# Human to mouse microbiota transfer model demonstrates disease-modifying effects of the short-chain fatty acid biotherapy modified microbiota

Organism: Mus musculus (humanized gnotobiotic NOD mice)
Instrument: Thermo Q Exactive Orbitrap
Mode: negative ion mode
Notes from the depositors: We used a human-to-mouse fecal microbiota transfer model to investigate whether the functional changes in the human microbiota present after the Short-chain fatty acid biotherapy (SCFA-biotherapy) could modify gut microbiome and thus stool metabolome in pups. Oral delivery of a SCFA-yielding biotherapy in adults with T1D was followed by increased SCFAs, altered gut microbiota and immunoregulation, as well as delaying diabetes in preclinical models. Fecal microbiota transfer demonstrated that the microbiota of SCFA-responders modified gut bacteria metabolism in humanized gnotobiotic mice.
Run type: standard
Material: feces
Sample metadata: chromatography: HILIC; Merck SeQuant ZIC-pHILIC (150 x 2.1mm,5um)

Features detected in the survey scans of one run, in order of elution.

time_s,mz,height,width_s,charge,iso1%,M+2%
760,190.9437,3.2e4,62,-,-,-
761,100.9790,6.7e4,14,-,-,-
761,410.0304,6.6e4,14,-,-,-
761,515.9943,6.0e4,16,-,-,-
761,352.4668,3.9e4,15,-,-,-
761,174.9541,3.3e4,52,-,-,-
761,344.0588,8.1e4,17,-,-,-
761,250.9397,6.0e4,202,-,-,-
761,425.4454,5.8e4,16,-,-,-
761,931.6902,3.7e4,83,-,-,-
761,621.9592,3.3e4,17,-,-,-
762,760.7488,4.2e4,11,-,-,-
763,356.9040,1.3e5,255,-,-,-
763,440.8867,1.2e5,234,-,-,-
763,146.9795,6.3e4,122,-,-,-
763,185.9713,6.0e4,186,-,-,-
763,1030.6387,5.1e4,87,-,-,-
763,648.7704,2.9e4,13,-,-,-
764,428.8600,4.3e4,27,-,-,-
764,186.9723,3.9e4,106,-,-,-
764,557.8414,3.6e4,30,-,-,-
764,637.7739,3.4e4,11,-,-,-
764,147.0299,3.0e4,37,-,-,-
765,100.9925,7.4e4,28,-,-,-
765,235.9044,3.2e4,12,-,-,-
765,286.0788,3.2e4,58,-,-,-
766,515.8498,5.3e4,81,-,-,-
766,601.8029,5.1e4,42,-,-,-
766,852.7108,3.6e4,50,-,-,-
766,674.7917,3.5e4,16,-,-,-
766,599.8319,3.1e4,19,-,-,-
766,247.9187,3.1e4,19,-,-,-
767,348.8880,5.9e4,43,-,-,-
768,579.8109,1.2e5,67,-,-,-
768,779.7272,3.5e4,14,-,-,-
768,838.7081,3.0e4,18,-,-,-
769,665.7775,1.3e5,71,-,-,-
769,1036.6499,8.1e4,73,-,-,-
769,796.7207,3.9e4,30,-,-,-
769,723.7387,3.4e4,26,-,-,-
769,241.2173,3.1e4,8,-,-,-
770,389.8763,1.4e5,123,-,-,-
770,768.7332,8.6e4,18,-,-,-
770,771.7409,6.5e4,44,-,-,-
770,757.7422,4.1e4,29,-,-,-
770,704.7620,4.1e4,22,-,-,-
770,409.3563,2.9e4,18,-,-,-
771,620.7830,6.8e4,24,-,-,-
771,894.6990,3.9e4,16,-,-,-
771,246.9424,3.9e4,39,-,-,-
771,295.4056,3.8e4,48,-,-,-
771,864.7145,3.8e4,9,-,-,-
771,732.7444,3.6e4,9,-,-,-
771,886.7191,3.3e4,26,-,-,-
771,626.7782,3.2e4,24,-,-,-
771,947.6781,3.1e4,14,-,-,-
771,1033.6439,3.1e4,6,-,-,-
771,542.8111,3.0e4,11,-,-,-
771,866.7115,3.0e4,8,-,-,-
772,303.9044,6.4e4,9,-,-,-
772,877.7025,4.0e4,13,-,-,-
772,365.8737,3.8e4,47,-,-,-
772,707.7661,3.5e4,16,-,-,-
772,765.7267,3.4e4,20,-,-,-
772,548.8214,2.9e4,17,-,-,-
773,651.7785,6.3e4,24,-,-,-
773,250.1448,3.6e4,51,-,-,-
773,140.9337,3.5e4,90,-,-,-
773,785.7255,3.3e4,24,-,-,-
774,228.9559,8.8e4,183,-,-,-
774,296.9073,3.1e4,26,-,-,-
774,660.7986,3.0e4,20,-,-,-
777,224.8034,1.3e5,22,-,-,-
777,579.2410,1.1e5,17,-,-,-
777,215.8376,7.3e4,16,-,-,-
777,217.8358,4.4e4,11,-,-,-
777,343.8793,3.0e4,11,-,-,-
778,610.8248,4.6e4,16,-,-,-
778,441.8633,4.4e4,120,-,-,-
778,565.8253,3.9e4,13,-,-,-
779,189.9428,6.0e4,42,-,-,-
779,246.0576,4.0e4,18,-,-,-
779,524.8676,3.2e4,21,-,-,-
779,481.9072,6.7e4,20,-,-,-
779,534.8892,3.9e4,22,-,-,-
780,95.9801,1.2e5,244,-,-,-
780,226.8012,9.6e4,22,-,-,-
780,144.1029,6.0e4,10,-,-,-
780,100.9800,4.4e4,16,-,-,-
780,580.2440,3.4e4,19,-,-,-
780,376.8661,3.2e4,9,-,-,-
780,796.7238,2.9e4,5,-,-,-
781,206.1033,6.5e4,13,-,-,-
781,395.9394,4.4e4,16,-,-,-
781,448.9218,3.8e4,21,-,-,-
781,205.0618,3.6e4,16,-,-,-
782,428.9249,7.7e4,17,-,-,-
782,351.0188,7.1e4,18,-,-,-
782,100.9734,5.9e4,13,-,-,-
782,425.9167,4.0e4,9,-,-,-
782,354.4405,3.7e4,14,-,-,-
782,439.9163,2.9e4,11,-,-,-
783,96.9882,7.5e4,197,-,-,-
783,285.0470,7.3e4,18,-,-,-
783,456.9826,4.6e4,20,-,-,-
783,171.0663,4.3e4,51,-,-,-
783,398.8622,3.9e4,27,-,-,-
783,724.7686,3.5e4,9,-,-,-
784,162.0560,1.3e5,15,-,-,-
784,202.0485,9.3e4,16,-,-,-
784,100.9785,7.3e4,34,-,-,-
784,375.9428,6.2e4,13,-,-,-
784,562.9467,5.7e4,18,-,-,-
784,391.0110,4.1e4,15,-,-,-
784,205.1598,3.2e4,121,-,-,-
784,580.8103,2.9e4,20,-,-,-
784,597.3864,2.9e4,27,-,-,-
785,187.0378,6.2e4,12,-,-,-
785,407.4223,4.0e4,16,-,-,-
785,478.8988,4.0e4,17,-,-,-
785,460.4040,3.7e4,13,-,-,-
786,308.0129,3.4e4,15,-,-,-
786,496.9753,3.3e4,21,-,-,-
787,173.0435,4.7e4,14,-,-,-
787,214.0568,4.4e4,10,-,-,-
787,374.4365,4.2e4,13,-,-,-
787,519.9413,3.3e4,13,-,-,-
788,100.9925,7.4e4,58,-,-,-
788,191.0561,3.3e4,17,-,-,-
789,587.8714,5.4e4,5,-,-,-
789,427.4187,3.7e4,16,-,-,-
789,242.0411,3.7e4,11,-,-,-
789,248.8951,3.0e4,26,-,-,-
790,100.9976,7.7e4,7,-,-,-
790,526.8293,4.7e4,10,-,-,-
790,704.7593,3.4e4,17,-,-,-
790,165.0404,3.4e4,119,-,-,-
790,117.0556,3.0e4,14,-,-,-
790,396.8592,3.0e4,6,-,-,-
791,101.0243,2.9e4,85,-,-,-
792,100.9946,3.7e4,13,-,-,-
794,461.8373,3.4e4,39,-,-,-
794,139.0070,3.1e4,89,-,-,-
795,618.8045,5.0e4,33,-,-,-
795,554.8339,3.1e4,7,-,-,-
796,94.9830,3.1e4,9,-,-,-
796,343.8795,2.9e4,8,-,-,-
796,629.7855,8.9e4,18,-,-,-
796,757.7402,3.5e4,30,-,-,-
797,288.1202,1.6e5,14,-,-,-
797,609.7879,1.3e5,55,-,-,-
797,462.8706,9.3e4,41,-,-,-
797,495.8369,4.5e4,58,-,-,-
797,752.7371,3.1e4,16,-,-,-
798,818.7088,6.7e4,79,-,-,-
798,931.6917,3.4e4,22,-,-,-
798,144.9962,3.4e4,18,-,-,-
798,716.7516,3.3e4,15,-,-,-
798,880.6968,3.1e4,10,-,-,-
799,526.8357,6.1e4,30,-,-,-
799,545.8139,5.7e4,52,-,-,-
799,694.7611,5.6e4,18,-,-,-
799,1008.6488,3.7e4,10,-,-,-
799,760.7470,3.6e4,16,-,-,-
800,788.7314,6.1e4,22,-,-,-
800,565.8250,3.5e4,12,-,-,-
800,135.0299,3.4e4,34,-,-,-
801,129.0193,1.4e5,15,-,-,-
801,715.7521,7.7e4,58,-,-,-
801,451.8438,3.6e4,55,-,-,-
801,864.7150,3.4e4,7,-,-,-
802,118.9516,7.6e4,133,-,-,-
802,365.8743,5.6e4,20,-,-,-
802,844.7213,5.0e4,11,-,-,-
802,732.7404,4.2e4,16,-,-,-
802,743.7375,4.1e4,27,-,-,-
802,626.7786,4.0e4,20,-,-,-
802,398.8618,3.8e4,45,-,-,-
802,947.6725,3.7e4,24,-,-,-
802,810.7238,3.3e4,44,-,-,-
803,576.8028,1.0e5,111,-,-,-
803,924.6724,8.9e4,68,-,-,-
803,768.7315,7.5e4,21,-,-,-
803,439.8507,7.4e4,32,-,-,-
803,144.9708,4.9e4,9,-,-,-
803,396.8595,4.5e4,14,-,-,-
803,964.6661,3.3e4,14,-,-,-
803,384.8744,3.2e4,16,-,-,-
804,523.8189,1.4e5,99,-,-,-
804,621.8129,4.6e4,11,-,-,-
804,877.7019,4.6e4,20,-,-,-
804,567.8007,4.4e4,49,-,-,-
804,707.7661,4.1e4,35,-,-,-
804,418.8619,3.8e4,6,-,-,-
804,871.6901,3.4e4,43,-,-,-
804,1114.6161,3.4e4,27,-,-,-
804,532.8041,3.4e4,7,-,-,-
804,897.7027,3.3e4,20,-,-,-
804,105.9359,3.2e4,44,-,-,-
804,714.7498,3.1e4,21,-,-,-
804,983.6650,2.9e4,12,-,-,-
805,682.7672,7.4e4,56,-,-,-
805,724.7663,3.3e4,12,-,-,-
805,485.8517,2.9e4,26,-,-,-
805,886.7209,2.9e4,17,-,-,-
806,564.7923,7.3e4,126,-,-,-
806,587.8025,6.8e4,60,-,-,-
806,679.7613,5.8e4,23,-,-,-
806,732.7450,4.5e4,22,-,-,-
806,343.8798,3.2e4,7,-,-,-
806,829.7027,2.9e4,27,-,-,-
807,100.9984,7.8e4,3,-,-,-
807,821.7144,6.5e4,42,-,-,-
807,671.7888,4.4e4,24,-,-,-
807,846.6971,3.3e4,16,-,-,-
807,860.6987,3.0e4,25,-,-,-
807,557.3074,2.9e4,8,-,-,-
808,286.8905,7.2e4,145,-,-,-
808,428.8595,4.5e4,62,-,-,-
808,696.7748,4.3e4,54,-,-,-
808,891.6879,3.9e4,32,-,-,-
808,312.3935,3.7e4,58,-,-,-
808,504.3256,3.3e4,53,-,-,-
809,611.9551,2.9e4,8,-,-,-
810,936.6813,3.7e4,23,-,-,-
810,376.8659,3.7e4,52,-,-,-
810,782.7233,3.3e4,7,-,-,-
811,690.7581,5.5e4,55,-,-,-
811,894.6946,4.0e4,22,-,-,-
811,852.7071,3.8e4,31,-,-,-
812,258.9092,1.6e5,133,-,-,-
812,492.8321,6.8e4,65,-,-,-
812,392.8545,6.4e4,30,-,-,-
812,598.7951,6.2e4,18,-,-,-
812,726.7458,4.0e4,45,-,-,-
813,478.8314,7.3e4,164,-,-,-
813,796.7196,4.8e4,25,-,-,-
813,791.7405,4.5e4,50,-,-,-
813,864.7153,3.3e4,14,-,-,-
814,637.7740,4.7e4,35,-,-,-
814,120.9487,3.6e4,139,-,-,-
814,596.8237,3.1e4,5,-,-,-
815,100.9790,5.1e4,30,-,-,-
815,565.8237,3.7e4,9,-,-,-
815,634.7655,3.4e4,7,-,-,-
815,403.8632,3.2e4,38,-,-,-
815,501.8181,3.2e4,27,-,-,-
816,765.7260,5.0e4,29,-,-,-
816,656.7530,3.8e4,11,-,-,-
816,280.9043,3.4e4,31,-,-,-
816,489.8261,3.1e4,36,-,-,-
817,180.9262,1.1e5,224,-,-,-
817,610.8237,4.2e4,38,-,-,-
817,607.8171,3.2e4,20,-,-,-
817,630.7809,3.1e4,6,-,-,-
817,470.8366,1.4e5,129,-,-,-
817,799.7288,4.5e4,47,-,-,-
817,844.7223,4.0e4,11,-,-,-
817,785.7233,4.0e4,60,-,-,-
817,420.8761,3.6e4,11,-,-,-
817,779.7280,3.0e4,20,-,-,-
817,1008.6490,2.9e4,16,-,-,-
818,556.8068,1.4e5,64,-,-,-
818,553.7978,8.3e4,84,-,-,-
818,531.8089,6.2e4,54,-,-,-
818,100.9799,4.2e4,15,-,-,-
818,247.9182,3.8e4,34,-,-,-
818,832.7069,3.4e4,18,-,-,-
818,643.7939,3.1e4,14,-,-,-
819,629.7869,8.1e4,43,-,-,-
819,723.7378,4.0e4,58,-,-,-
819,776.7195,3.5e4,65,-,-,-
820,345.8794,4.4e4,50,-,-,-
820,877.7058,4.3e4,9,-,-,-
821,456.8328,1.1e5,434,-,-,-
821,143.0349,8.4e4,15,-,-,-
821,673.7640,4.4e4,39,-,-,-
821,621.8124,3.5e4,12,-,-,-
821,691.7999,3.0e4,7,-,-,-
821,119.9469,2.9e4,37,-,-,-
822,520.8116,8.1e4,74,1,28,-
822,100.9964,6.4e4,4,-,-,-
822,100.9788,5.8e4,34,-,-,-
822,187.0612,3.2e4,61,-,-,-
823,345.3791,6.2e4,84,-,-,-
823,481.8425,5.5e4,62,-,-,-
823,436.8436,5.3e4,39,-,-,-
823,365.3753,5.1e4,43,-,-,-
823,662.1003,4.9e4,17,-,-,-
823,838.7064,4.2e4,21,-,-,-
823,418.3577,4.2e4,71,-,-,-
823,554.8337,3.1e4,32,-,-,-
824,712.7435,1.2e5,38,-,-,-
824,584.7927,6.3e4,79,-,-,-
824,329.9269,5.1e4,19,-,-,-
824,880.6934,3.1e4,12,-,-,-
825,205.0353,1.4e5,15,-,-,-
825,646.7778,5.5e4,55,-,-,-
825,100.9987,4.3e4,5,-,-,-
825,393.8531,3.7e4,6,-,-,-
826,573.7940,6.0e4,78,-,-,-
826,724.7623,3.5e4,20,-,-,-
827,138.9704,3.5e4,110,-,-,-
827,902.6858,3.5e4,19,-,-,-
827,729.7386,3.2e4,9,-,-,-
827,451.8440,3.0e4,14,-,-,-
827,329.8830,2.9e4,16,-,-,-
828,458.8281,1.2e5,179,-,-,-
828,540.8100,8.4e4,102,-,-,-
828,511.8102,7.3e4,48,-,-,-
828,858.7003,4.1e4,55,-,-,-
828,373.8582,2.9e4,14,-,-,-
829,447.8329,1.2e5,62,-,-,-
829,670.7571,4.9e4,41,-,-,-
829,292.3971,4.4e4,97,-,-,-
829,668.7693,4.4e4,49,-,-,-
829,144.9708,4.1e4,21,-,-,-
829,852.7054,3.4e4,7,-,-,-
829,692.7574,3.1e4,5,-,-,-
829,694.7600,2.9e4,12,-,-,-
830,467.8290,1.2e5,38,-,-,-
830,548.8192,4.0e4,52,-,-,-
830,740.7303,3.9e4,30,-,-,-
830,501.8184,3.8e4,62,-,-,-
830,119.0502,3.3e4,348,-,-,-
830,835.6986,3.1e4,14,-,-,-
830,827.7218,3.0e4,14,-,-,-
830,384.8736,2.9e4,13,-,-,-
831,626.7771,4.8e4,27,-,-,-
831,701.7507,3.5e4,67,-,-,-
831,169.9289,3.0e4,11,-,-,-
832,659.7628,5.7e4,44,-,-,-
832,398.3610,5.4e4,60,-,-,-
832,497.8080,3.9e4,15,-,-,-
832,634.7660,3.0e4,23,-,-,-
833,606.7799,1.7e5,171,-,-,-
833,414.8467,1.1e5,172,-,-,-
833,425.8425,9.5e4,86,-,-,-
833,373.8844,6.9e4,106,-,-,-
833,118.9577,3.1e4,40,-,-,-
833,143.0713,3.0e4,66,-,-,-
834,426.8401,3.4e4,46,-,-,-
834,860.6982,3.1e4,14,-,-,-
834,774.7265,3.0e4,10,-,-,-
834,603.7723,2.9e4,20,-,-,-
834,171.0664,2.9e4,227,-,-,-
835,136.8628,7.3e4,290,-,-,-
835,312.3933,3.5e4,57,-,-,-
836,617.7748,6.5e4,45,-,-,-
836,581.7827,3.5e4,17,-,-,-
836,838.7080,3.3e4,17,-,-,-
836,793.7130,2.9e4,23,-,-,-
836,464.8238,2.9e4,28,-,-,-
837,687.7498,3.4e4,10,-,-,-
837,263.0318,2.9e4,13,-,-,-
838,542.8063,4.6e4,35,-,-,-
838,201.0316,3.4e4,17,-,-,-
839,656.7527,4.1e4,25,-,-,-
839,435.8462,3.6e4,6,-,-,-
839,754.7324,3.5e4,13,-,-,-
839,142.0509,2.9e4,317,-,-,-
839,940.6443,4.1e4,45,-,-,-
839,241.2174,3.4e4,38,-,-,-
840,181.0718,4.8e4,18,-,-,-
840,726.7428,4.0e4,9,-,-,-
840,319.8787,3.3e4,61,-,-,-
841,746.7421,3.3e4,13,-,-,-
842,1008.6526,3.2e4,6,-,-,-
843,318.0960,3.7e4,13,-,-,-
843,762.7183,2.9e4,7,-,-,-
844,406.8693,4.4e4,67,-,-,-
844,100.9799,3.1e4,7,-,-,-
844,517.8038,2.9e4,18,-,-,-
845,100.9963,3.6e4,34,-,-,-
846,618.7980,3.1e4,31,-,-,-
847,373.8585,3.3e4,57,-,-,-
847,212.0753,3.2e4,42,-,-,-
847,391.8425,3.0e4,8,-,-,-
848,143.0349,1.4e5,17,-,-,-
848,367.1050,7.1e4,12,-,-,-
848,243.0548,3.9e4,18,-,-,-
848,512.8247,3.8e4,11,-,-,-
849,101.0243,9.3e4,18,-,-,-
849,258.9821,6.3e4,15,-,-,-
849,263.0176,3.7e4,17,-,-,-
849,139.0013,3.5e4,16,-,-,-
850,205.0524,4.1e4,20,-,-,-
850,87.0087,3.3e4,35,-,-,-
850,100.9739,3.3e4,11,-,-,-
850,111.0063,3.2e4,12,-,-,-
851,149.0455,5.4e4,16,-,-,-
851,153.0170,3.8e4,15,-,-,-
852,119.0349,8.2e4,16,-,-,-
852,260.9803,6.4e4,15,-,-,-
852,283.0299,3.1e4,16,-,-,-
853,203.0561,1.1e5,13,-,-,-
853,131.0350,7.5e4,25,-,-,-
857,489.8243,3.8e4,17,-,-,-
857,693.7651,3.6e4,23,-,-,-
857,548.8178,3.4e4,9,-,-,-
